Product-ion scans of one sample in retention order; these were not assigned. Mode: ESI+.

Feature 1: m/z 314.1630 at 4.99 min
++++, > 50 % at m/z 112.0790 / 114.0900 / 215.0915 / 233.1303.
+++, 15–50 % at m/z 71.0488 / 79.0552 / 86.1043 / 107.0911 / 112.1077 / 113.0630 / 130.0890 / 139.1182 / 177.1061 / 186.0899 / 186.0999 / 200.0598 / 278.2131 / 296.1854.

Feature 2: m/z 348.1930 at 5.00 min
++++, > 50 % at m/z 249.1249.
+++, 15–50 % at m/z 149.0354 / 167.0464.
++, 4–15 % at m/z 231.1142 / 250.1274.

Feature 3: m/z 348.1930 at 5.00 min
++++, > 50 % at m/z 249.1240.
+++, 15–50 % at m/z 149.0350 / 167.0463.
++, 4–15 % at m/z 149.0457 / 231.1118 / 231.1221 / 250.1284.

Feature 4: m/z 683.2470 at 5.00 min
++++, > 50 % at m/z 321.0982 / 367.1118 / 575.9423.
+++, 15–50 % at m/z 208.1417 / 228.1335 / 235.1234 / 333.1042 / 337.0922 / 343.1101 / 449.9261 / 453.6703 / 464.2678 / 532.1982 / 602.4391 / 611.4034 / 665.1640 / 665.2866 / 675.3677.

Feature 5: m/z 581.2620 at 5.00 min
++++, > 50 % at m/z 453.3443 / 456.7673 / 488.2066 / 509.8846 / 523.2831 / 538.2252 / 573.4440.
+++, 15–50 % at m/z 114.0973 / 114.1070 / 184.1362 / 225.0521 / 242.1645 / 341.2427 / 349.1941 / 388.7994 / 396.8211 / 472.0282 / 563.2789.

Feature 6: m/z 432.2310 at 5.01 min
++++, > 50 % at m/z 84.0819 / 144.1031 / 288.1469.
+++, 15–50 % at m/z 270.1367 / 361.1891 / 432.2252.
++, 4–15 % at m/z 85.0856 / 97.0321 / 126.0984 / 127.0977 / 142.0885 / 145.1096 / 193.0507 / 252.1418 / 270.1229 / 317.1626 / 324.1878 / 374.7830.

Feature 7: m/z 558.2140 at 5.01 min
++++, > 50 % at m/z 288.1448.
+++, 15–50 % at m/z 137.0662 / 144.1054 / 270.1356 / 271.0968 / 288.1599.
++, 4–15 % at m/z 84.0793 / 84.0853 / 124.0757 / 136.1203 / 137.0574 / 161.0792 / 215.0667 / 289.1507 / 373.7354 / 422.3114 / 423.2264 / 542.2775.

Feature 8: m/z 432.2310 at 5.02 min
++++, > 50 % at m/z 84.0827 / 288.1443.
+++, 15–50 % at m/z 144.1025 / 144.1086 / 270.1360.
++, 4–15 % at m/z 114.0885 / 126.0929 / 144.0950 / 145.1019 / 207.1136 / 227.0988 / 233.0794 / 253.1411 / 289.1445 / 291.1526 / 351.1029 / 359.7186 / 389.2718.

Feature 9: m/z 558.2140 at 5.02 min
++++, > 50 % at m/z 288.1455.
+++, 15–50 % at m/z 84.0819 / 137.0592 / 144.1040 / 271.0942.
++, 4–15 % at m/z 84.0885 / 161.0621 / 270.1301 / 271.1386 / 289.1504 / 345.2274 / 349.6715 / 370.2456 / 387.1723 / 407.1875 / 425.1887 / 495.3686 / 538.6600.

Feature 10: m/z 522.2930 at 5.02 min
++++, > 50 % at m/z 114.0946.
+++, 15–50 % at m/z 72.0855 / 182.1601 / 215.0517 / 215.1555 / 245.1442 / 258.0760 / 262.1816 / 274.2787 / 283.2198 / 298.2541 / 350.7362 / 394.2758 / 407.7860 / 468.2237 / 492.3607 / 494.2802 / 504.3264.

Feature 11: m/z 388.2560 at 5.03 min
++++, > 50 % at m/z 114.0925 / 388.2529.
+++, 15–50 % at m/z 73.0300 / 100.1171 / 148.1195 / 155.1305 / 165.1094 / 196.1690 / 204.1835 / 209.1664 / 210.1652 / 213.1991 / 233.1782 / 288.1452 / 306.1688 / 307.1704 / 326.2934 / 329.1019.

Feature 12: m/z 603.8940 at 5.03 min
++++, > 50 % at m/z 403.2270 / 475.3394 / 559.3801 / 561.3148 / 569.2923.
+++, 15–50 % at m/z 172.1059 / 247.1204 / 324.1264 / 328.2043 / 349.0988 / 400.2260 / 450.6794 / 465.3145 / 473.2227 / 497.7793 / 562.3903 / 574.3920 / 586.2026.

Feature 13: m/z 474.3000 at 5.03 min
++++, > 50 % at m/z 89.0602 / 133.0868.
+++, 15–50 % at m/z 89.0650 / 103.0790 / 112.1141 / 114.0905 / 114.1013 / 124.0846 / 133.0956 / 134.0874 / 218.1330 / 244.1458 / 261.1325 / 262.1718 / 268.2151 / 351.1942 / 456.2402 / 459.2903.

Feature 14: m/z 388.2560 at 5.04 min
++++, > 50 % at m/z 114.0912.
+++, 15–50 % at m/z 141.1149 / 213.1953 / 227.1776 / 268.2111 / 276.7434 / 281.1921 / 306.1717 / 324.7531 / 344.2189.
++, 4–15 % at m/z 114.1024 / 169.0913 / 181.1500 / 208.1365 / 210.1498 / 214.1525 / 347.1697 / 370.2132.

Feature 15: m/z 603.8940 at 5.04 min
++++, > 50 % at m/z 270.0797 / 365.2012 / 387.8372 / 452.2941 / 521.6868 / 562.3436 / 587.4385.
+++, 15–50 % at m/z 114.0936 / 155.0686 / 178.1119 / 227.1238 / 229.1550 / 363.0719 / 476.3101 / 486.2130 / 522.3912 / 560.2897 / 569.2755.

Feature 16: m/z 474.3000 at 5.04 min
++++, > 50 % at m/z 133.0835 / 133.0906 / 261.1343 / 265.1800.
+++, 15–50 % at m/z 89.0627 / 89.0676 / 202.0674 / 208.1433 / 228.0656 / 240.1496 / 244.1560 / 293.0772 / 299.1947 / 358.9241 / 406.3138 / 431.1494 / 432.2617 / 435.6833.

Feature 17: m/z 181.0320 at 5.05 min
++++, > 50 % at m/z 152.0627.
+++, 15–50 % at m/z 153.0696.
++, 4–15 % at m/z 127.0591 / 151.0553.

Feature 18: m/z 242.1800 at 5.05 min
++++, > 50 % at m/z 93.9885.
+++, 15–50 % at m/z 112.1113 / 153.0683.
++, 4–15 % at m/z 65.9940 / 79.9883 / 79.9935 / 92.0251 / 112.1174 / 113.0972 / 114.0900 / 114.1271 / 132.0185 / 149.0277 / 152.0644 / 153.0754 / 181.0678 / 181.0759.

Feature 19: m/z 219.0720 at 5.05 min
++++, > 50 % at m/z 107.0502 / 158.0732.
+++, 15–50 % at m/z 145.0739.
++, 4–15 % at m/z 77.0396 / 129.0685 / 129.0743 / 131.0500 / 133.0648 / 144.0580 / 145.0648 / 153.0757 / 155.0867 / 157.0671 / 160.0557 / 161.0983 / 173.0994 / 202.0838 / 204.0831.

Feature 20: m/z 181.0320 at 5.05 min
++++, > 50 % at m/z 152.0630.
+++, 15–50 % at m/z 153.0703.
++, 4–15 % at m/z 151.0532 / 151.0615.

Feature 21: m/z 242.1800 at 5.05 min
++++, > 50 % at m/z 93.9889.
+++, 15–50 % at m/z 79.9913 / 112.1121 / 153.0725.
++, 4–15 % at m/z 65.9935 / 103.0048 / 113.0957 / 114.0944 / 114.1243 / 114.1320 / 129.0694 / 149.0243 / 152.0587 / 152.0703 / 160.1117 / 170.0692 / 181.0566 / 181.0711.

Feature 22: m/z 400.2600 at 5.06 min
++++, > 50 % at m/z 89.0622 / 103.0746.
+++, 15–50 % at m/z 80.0561 / 87.0424 / 112.1140 / 133.0956 / 147.1002 / 149.0214 / 149.0300 / 150.0223 / 205.1454 / 207.0630 / 207.0723 / 308.1021 / 311.1703 / 319.1707 / 344.2584 / 382.0609.

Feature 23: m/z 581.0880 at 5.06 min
++++, > 50 % at m/z 287.0605 / 295.0620 / 299.0898 / 445.0914 / 510.3878 / 510.8582 / 549.0809.
+++, 15–50 % at m/z 227.1182 / 321.1194 / 338.2195 / 340.2561 / 357.1011 / 363.2561 / 430.0756 / 444.8267 / 551.8329 / 553.1107 / 572.9203.

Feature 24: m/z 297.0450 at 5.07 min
++++, > 50 % at m/z 239.0724.
+++, 15–50 % at m/z 125.0601 / 129.0356 / 137.0270 / 214.0616 / 237.0585 / 269.0479 / 269.0830.
++, 4–15 % at m/z 159.0531 / 161.0558 / 185.0605 / 196.1770 / 209.0638 / 211.0835 / 215.1150 / 240.0876 / 253.0521 / 270.0902.

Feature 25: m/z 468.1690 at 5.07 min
++++, > 50 % at m/z 121.0509 / 151.0602 / 181.0724.
+++, 15–50 % at m/z 61.0269 / 79.0417 / 91.0393 / 211.0856.
++, 4–15 % at m/z 61.0314 / 91.0350 / 109.0511 / 139.0611 / 169.0727 / 207.0693 / 209.1705 / 211.0746 / 231.0930 / 260.1696 / 356.3212.

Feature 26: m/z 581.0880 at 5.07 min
++++, > 50 % at m/z 118.0486 / 296.0669 / 340.2562 / 341.2451 / 358.3004 / 403.3077 / 416.2203 / 417.1060 / 431.0791 / 445.0880 / 451.8330 / 453.3347 / 495.0960 / 501.3839 / 520.0807 / 535.1209 / 549.0922 / 566.0930.

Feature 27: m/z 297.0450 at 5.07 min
++++, > 50 % at m/z 239.0755.
+++, 15–50 % at m/z 96.0802 / 107.0481 / 114.0931 / 124.0774 / 125.0607 / 134.0762 / 137.0250 / 197.0697 / 214.0624 / 215.0943 / 215.1170 / 223.0374 / 252.1789 / 261.0940 / 269.0510.
++, 4–15 % at m/z 139.0380 / 270.0537.

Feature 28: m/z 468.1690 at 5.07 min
++++, > 50 % at m/z 121.0507 / 151.0610.
+++, 15–50 % at m/z 91.0362 / 91.0426 / 181.0724 / 211.0836.
++, 4–15 % at m/z 61.0278 / 61.0346 / 109.0534 / 112.1144 / 114.0892 / 139.0610 / 139.0682 / 184.0719 / 347.0528 / 371.1444 / 418.8462 / 450.2828.

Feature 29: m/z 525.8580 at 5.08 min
++++, > 50 % at m/z 114.0910 / 324.7576.
+++, 15–50 % at m/z 227.1809 / 228.1555 / 244.2001 / 268.2186 / 314.2508 / 325.2674 / 331.2618 / 334.2740 / 338.7400 / 341.2423 / 354.2496 / 389.3098 / 444.8323 / 454.3337 / 467.3262 / 469.3420.

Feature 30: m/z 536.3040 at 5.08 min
++++, > 50 % at m/z 408.2840 / 464.8213.
+++, 15–50 % at m/z 114.0921 / 144.0746 / 210.1545 / 223.1222 / 286.2026 / 336.2422 / 339.2783 / 351.2431 / 351.7557 / 407.7879 / 415.7934 / 416.8054 / 464.8411 / 471.3314 / 473.8419 / 519.2471.

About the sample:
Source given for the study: cover crops
Preparation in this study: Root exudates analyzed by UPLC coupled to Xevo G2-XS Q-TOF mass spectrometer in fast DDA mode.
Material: root exudate
Data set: CoverCrop RootExudates LCMS/MS DDA
Keywords: cover crops
Repository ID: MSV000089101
